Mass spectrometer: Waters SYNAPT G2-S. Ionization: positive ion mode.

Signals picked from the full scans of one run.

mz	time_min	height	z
238.069	1.50	3.9e3	-
375.224	1.50	3.4e3	-
340.187	1.50	3.2e3	-
196.097	1.50	2.7e3	-
137.060	1.50	2.6e3	-
112.076	1.50	2.5e3	-
126.055	1.50	2.4e3	-
180.065	1.50	2.4e3	-
444.136	1.50	2.1e3	-
256.118	1.50	2.1e3	-
390.139	1.50	2.0e3	-
294.181	1.50	1.9e3	-
229.119	1.50	1.7e3	-
222.114	1.50	1.6e3	-
237.124	1.50	1.6e3	-
138.092	1.50	1.4e3	-
353.140	1.50	1.3e3	-
396.062	1.50	1.1e3	-
338.172	1.50	8.4e2	-
243.134	1.52	6.1e3	-
319.131	1.52	4.9e3	-
304.166	1.52	4.6e3	-
136.076	1.52	3.6e3	-
210.074	1.52	3.1e3	-
326.172	1.52	2.3e3	-
183.077	1.52	2.2e3	-
249.126	1.52	2.1e3	-
360.129	1.52	1.7e3	-
240.085	1.52	1.2e3	-
247.111	1.52	1.2e3	-
303.104	1.52	1.1e3	-
299.109	1.52	1.0e3	-
165.103	1.52	9.7e2	-
333.150	1.52	9.0e2	-
292.085	1.52	8.2e2	-
166.050	1.52	6.9e2	-
354.082	1.52	6.6e2	-
324.154	1.52	6.6e2	-
286.128	1.52	5.3e2	-
273.145	1.53	6.2e3	-
336.155	1.53	5.2e3	-
198.113	1.53	5.1e3	-
227.139	1.53	4.7e3	-
339.069	1.53	4.6e3	-
295.166	1.53	3.8e3	-
296.161	1.53	3.4e3	-
121.029	1.53	2.8e3	-
251.139	1.53	2.7e3	-
282.181	1.53	2.2e3	-
154.087	1.53	2.1e3	-
283.140	1.53	2.0e3	-
180.102	1.53	1.8e3	-
193.097	1.53	1.7e3	-
153.054	1.53	1.5e3	-
307.128	1.53	1.2e3	-
194.081	1.53	1.1e3	-
140.047	1.53	8.3e2	-
327.115	1.53	7.8e2	-
320.161	1.53	7.7e2	-
177.103	1.53	7.6e2	-
220.097	1.53	7.1e2	-
135.044	1.53	6.8e2	-
165.055	1.55	6.0e3	-
154.050	1.55	5.2e3	-
327.069	1.55	4.3e3	-
223.108	1.55	2.9e3	-
383.150	1.55	2.3e3	-
207.113	1.55	1.8e3	-
151.087	1.55	1.7e3	-
205.048	1.55	1.4e3	-
317.117	1.55	8.0e2	-
268.138	1.55	7.7e2	-
313.165	1.57	4.3e3	-
238.107	1.57	2.6e3	-
315.155	1.57	2.6e3	-
154.098	1.57	2.6e3	-
168.066	1.57	2.5e3	-
292.166	1.57	1.4e3	-
285.132	1.57	1.4e3	-
413.192	1.57	6.5e2	-
339.155	1.57	6.0e2	-
234.079	1.57	5.7e2	-
133.065	1.57	5.6e2	-
245.150	1.59	4.4e3	-
124.076	1.59	4.2e3	-
195.113	1.59	3.8e3	-
140.107	1.59	3.2e3	-
224.128	1.59	2.4e3	-
196.061	1.59	1.2e3	-
151.076	1.59	1.2e3	-
296.197	1.59	1.1e3	-
149.015	1.59	5.5e2	-
114.092	1.59	5.1e2	-
335.168	1.60	4.0e3	-
325.089	1.60	3.8e3	-
132.102	1.60	3.0e3	-
251.103	1.60	2.6e3	-
241.106	1.60	2.4e3	-
313.186	1.60	2.2e3	-
246.075	1.60	2.0e3	-
243.084	1.60	1.8e3	-
225.129	1.60	1.7e3	-
269.112	1.60	1.5e3	-
181.050	1.60	1.1e3	-
341.171	1.60	9.1e2	-
192.066	1.60	8.8e2	-
258.134	1.60	8.0e2	-
327.141	1.60	7.8e2	-
228.123	1.60	6.8e2	-
109.065	1.60	5.1e2	-
146.061	1.62	4.5e3	1
286.140	1.62	3.8e3	-
179.070	1.62	3.2e3	-
206.118	1.62	2.6e3	-
223.145	1.62	2.3e3	-
310.176	1.62	2.2e3	-
164.107	1.62	1.8e3	-
165.093	1.62	1.8e3	-
197.093	1.62	1.7e3	-
171.114	1.62	1.4e3	-
195.035	1.62	1.2e3	-
186.113	1.62	1.1e3	-
302.103	1.62	7.8e2	-
266.138	1.62	7.3e2	-
183.101	1.62	6.2e2	-
212.090	1.65	4.8e3	-
236.092	1.65	4.5e3	1
313.139	1.65	4.3e3	-
225.076	1.65	2.0e3	-
196.116	1.65	1.7e3	-
197.081	1.65	1.5e3	-
277.119	1.65	1.5e3	-
181.134	1.65	9.1e2	-
357.212	1.67	5.5e3	-
148.113	1.67	5.3e3	-
219.115	1.67	3.0e3	-
211.144	1.67	2.8e3	-
155.071	1.67	2.8e3	-
239.139	1.67	2.8e3	-
166.087	1.67	2.8e3	-
198.077	1.67	2.6e3	-
133.086	1.67	2.5e3	-
348.068	1.67	2.5e3	-
623.124	1.67	2.4e3	-
255.066	1.67	2.2e3	-
176.071	1.67	2.0e3	-
123.044	1.67	1.8e3	-
176.108	1.67	1.6e3	-
321.145	1.67	1.3e3	-
199.145	1.67	1.1e3	-
257.096	1.67	1.1e3	-
396.091	1.67	9.2e2	-
125.060	1.67	8.6e2	-
235.144	1.67	7.8e2	-
309.182	1.67	7.5e2	-
217.098	1.67	6.8e2	-
113.964	1.67	6.5e2	-
235.108	1.68	5.9e3	-
209.128	1.68	5.4e3	-
127.039	1.68	3.6e3	-
196.097	1.68	3.5e3	-
110.060	1.68	3.5e3	-
152.071	1.68	3.2e3	-
265.118	1.68	2.8e3	-
323.073	1.68	2.3e3	-
338.135	1.68	2.1e3	-
168.103	1.68	1.6e3	-
359.130	1.68	1.1e3	-
202.087	1.68	9.9e2	-
374.144	1.68	9.7e2	-
121.019	1.68	5.0e2	-
447.092	1.70	4.6e3	-
423.091	1.70	3.2e3	-
271.060	1.70	3.2e3	-
279.093	1.70	2.2e3	-
224.091	1.70	2.0e3	-
339.114	1.70	1.4e3	-
214.107	1.70	1.2e3	-
147.081	1.70	9.6e2	-
234.124	1.70	6.5e2	-
210.112	1.72	6.2e3	-
423.220	1.72	4.7e3	-
121.065	1.72	4.6e3	-
116.052	1.72	4.5e3	-
365.084	1.72	4.2e3	-
179.035	1.72	1.0e3	-
220.063	1.72	1.0e3	-
283.076	1.72	9.4e2	-
207.138	1.72	6.4e2	-
154.087	1.73	6.2e3	-
329.110	1.73	5.1e3	1
223.096	1.73	3.6e3	-
181.086	1.73	3.1e3	-
208.061	1.73	2.1e3	-
167.071	1.73	1.8e3	-
128.107	1.73	9.7e2	-
141.019	1.73	8.5e2	-
317.121	1.73	7.9e2	-
346.222	1.75	4.7e3	-
223.108	1.75	3.3e3	-
430.075	1.75	3.0e3	-
272.094	1.75	2.9e3	-
259.075	1.75	1.9e3	-
164.037	1.75	1.7e3	-
273.075	1.75	1.6e3	-
229.016	1.75	1.4e3	-
331.018	1.77	6.2e3	-
419.037	1.77	6.2e3	-
451.037	1.77	4.8e3	1
290.991	1.77	4.4e3	-
284.974	1.77	4.2e3	-
307.078	1.77	3.7e3	-
281.080	1.77	3.3e3	-
544.126	1.77	3.3e3	-
548.020	1.77	3.2e3	-
192.066	1.77	2.6e3	-
517.004	1.77	2.5e3	-
187.007	1.77	2.3e3	-
202.107	1.77	2.2e3	-
207.113	1.77	2.0e3	-
253.036	1.77	2.0e3	-
243.134	1.77	1.9e3	-
287.070	1.77	1.7e3	-
173.079	1.77	1.7e3	-
191.029	1.77	1.6e3	-
171.042	1.77	1.5e3	-
219.024	1.77	1.2e3	-
549.082	1.77	1.2e3	-
306.964	1.77	1.2e3	-
232.055	1.77	1.1e3	-
300.946	1.77	9.7e2	-
205.018	1.77	8.4e2	-
244.006	1.77	7.8e2	-
288.996	1.77	6.1e2	-
205.122	1.77	5.1e2	-
179.070	1.79	4.9e3	-
119.049	1.79	4.5e3	-
462.291	1.79	4.0e3	-
153.055	1.79	3.9e3	-
107.049	1.79	3.3e3	-
332.134	1.79	3.1e3	-
283.166	1.79	2.4e3	-
131.086	1.79	2.2e3	-
255.134	1.79	1.4e3	-
345.007	1.79	1.2e3	-
372.128	1.79	1.2e3	-
131.050	1.79	5.8e2	-
254.102	1.80	5.0e3	1
445.264	1.80	4.8e3	-
265.154	1.80	4.1e3	-
137.060	1.80	3.7e3	-
248.128	1.80	3.2e3	-
225.124	1.80	2.8e3	-
221.128	1.80	2.7e3	-
467.246	1.80	2.6e3	-
205.097	1.80	1.7e3	-
222.034	1.80	1.5e3	-
276.086	1.80	1.3e3	-
237.160	1.80	1.2e3	-
329.156	1.80	9.1e2	-
189.090	1.80	6.7e2	-
207.101	1.80	4.8e2	-
447.092	1.82	6.1e3	1
271.060	1.82	5.5e3	1
191.107	1.82	3.9e3	-
192.103	1.82	3.8e3	-
295.129	1.82	3.6e3	-
180.102	1.82	3.1e3	-
120.081	1.82	2.7e3	-
178.087	1.82	2.3e3	-
178.050	1.82	2.3e3	-
194.081	1.82	2.1e3	-
222.076	1.82	1.4e3	-
148.113	1.82	1.2e3	-
145.102	1.82	1.2e3	-
220.097	1.82	1.1e3	-
106.065	1.82	9.0e2	-
258.076	1.82	8.5e2	-
182.080	1.82	8.4e2	-
153.091	1.82	8.2e2	-
117.072	1.82	7.4e2	-
173.095	1.82	4.9e2	-
145.065	1.82	4.6e2	-
218.082	1.82	3.4e2	-
245.092	1.84	5.9e3	-
130.066	1.84	4.8e3	-
175.087	1.84	4.7e3	-
175.148	1.84	4.3e3	-
316.212	1.84	3.1e3	-
149.096	1.84	2.4e3	-
158.060	1.84	2.4e3	-
327.140	1.84	2.2e3	-
240.123	1.84	2.1e3	-
133.101	1.84	1.8e3	-
281.099	1.84	1.5e3	-
274.109	1.84	1.3e3	-
360.202	1.84	1.3e3	-
167.106	1.84	1.1e3	-
119.086	1.84	1.0e3	-
199.087	1.84	9.3e2	-
152.107	1.84	9.2e2	-
132.045	1.84	9.0e2	-
260.091	1.84	9.0e2	-
223.133	1.84	6.6e2	-
239.090	1.84	6.6e2	-
105.070	1.84	6.5e2	-
409.111	1.84	6.4e2	-
205.086	1.84	6.0e2	-
285.085	1.85	5.7e3	-
227.139	1.85	5.1e3	-
166.123	1.85	3.4e3	-
145.029	1.85	2.6e3	-
246.170	1.85	2.0e3	-
423.162	1.85	1.3e3	-
242.139	1.85	8.5e2	-
255.085	1.85	7.5e2	-
204.102	1.85	6.3e2	-
276.126	1.87	6.2e3	-
244.097	1.87	5.4e3	-
387.162	1.87	4.2e3	-
489.290	1.87	3.9e3	-
378.059	1.87	3.7e3	-
209.129	1.87	3.4e3	-
330.191	1.87	2.5e3	-
269.150	1.87	2.3e3	-
122.060	1.87	2.0e3	-
163.076	1.87	1.9e3	-
174.055	1.87	1.6e3	-
135.081	1.87	1.4e3	-
206.082	1.87	1.3e3	-
199.097	1.87	1.1e3	-
293.101	1.87	1.0e3	-
215.126	1.87	1.0e3	-
254.139	1.87	1.0e3	-
123.044	1.89	5.2e3	-
206.040	1.89	4.8e3	-
180.066	1.89	4.7e3	-
166.086	1.89	4.4e3	-
174.091	1.89	4.2e3	-
189.127	1.89	4.0e3	-
238.106	1.89	2.7e3	-
222.034	1.89	2.6e3	-
207.138	1.89	2.4e3	-
231.112	1.89	2.1e3	-
132.102	1.89	1.7e3	-
181.097	1.89	1.6e3	-
136.112	1.89	1.5e3	-
311.146	1.89	1.5e3	-
323.158	1.89	1.3e3	-
160.076	1.89	1.2e3	-
265.106	1.89	9.3e2	-
147.117	1.89	9.3e2	-
193.122	1.89	8.1e2	-
116.071	1.92	5.7e3	-
177.055	1.92	5.1e3	-
143.072	1.92	2.8e3	-
343.137	1.92	1.9e3	-
191.072	1.92	1.5e3	-
181.050	1.92	9.2e2	-
280.098	1.92	5.8e2	-
385.147	1.92	5.2e2	-
328.223	1.92	4.6e2	-
309.091	1.92	4.0e2	-
261.123	1.93	4.7e3	-
109.101	1.93	3.2e3	-
158.097	1.93	2.7e3	-
345.158	1.93	2.2e3	-
176.072	1.93	2.1e3	-
247.110	1.93	1.9e3	-
151.112	1.93	1.7e3	-
162.091	1.93	1.4e3	-
148.076	1.93	1.4e3	-
177.164	1.93	1.2e3	-
242.060	1.95	2.8e3	1
257.096	1.95	1.6e3	-
191.143	1.95	1.2e3	-
371.131	1.95	8.9e2	-
273.076	1.95	8.8e2	-
286.126	1.95	7.6e2	-
295.167	1.95	6.8e2	-
173.132	1.95	6.7e2	-
278.100	1.95	4.6e2	-
550.342	1.97	4.2e3	-
225.111	1.97	3.0e3	-
411.162	1.97	2.9e3	-
246.048	1.97	1.9e3	-
533.318	1.97	1.4e3	-
148.039	1.97	9.8e2	-
357.152	1.97	8.7e2	-
427.061	1.97	5.1e2	-
237.073	1.97	4.9e2	-
295.114	1.97	3.4e2	-
240.121	1.99	4.1e3	-
373.148	1.99	2.8e3	-
179.107	1.99	2.2e3	-
161.096	1.99	1.0e3	-
159.092	1.99	9.8e2	-
136.076	1.99	7.7e2	-
253.118	1.99	7.4e2	-
426.177	1.99	6.2e2	-
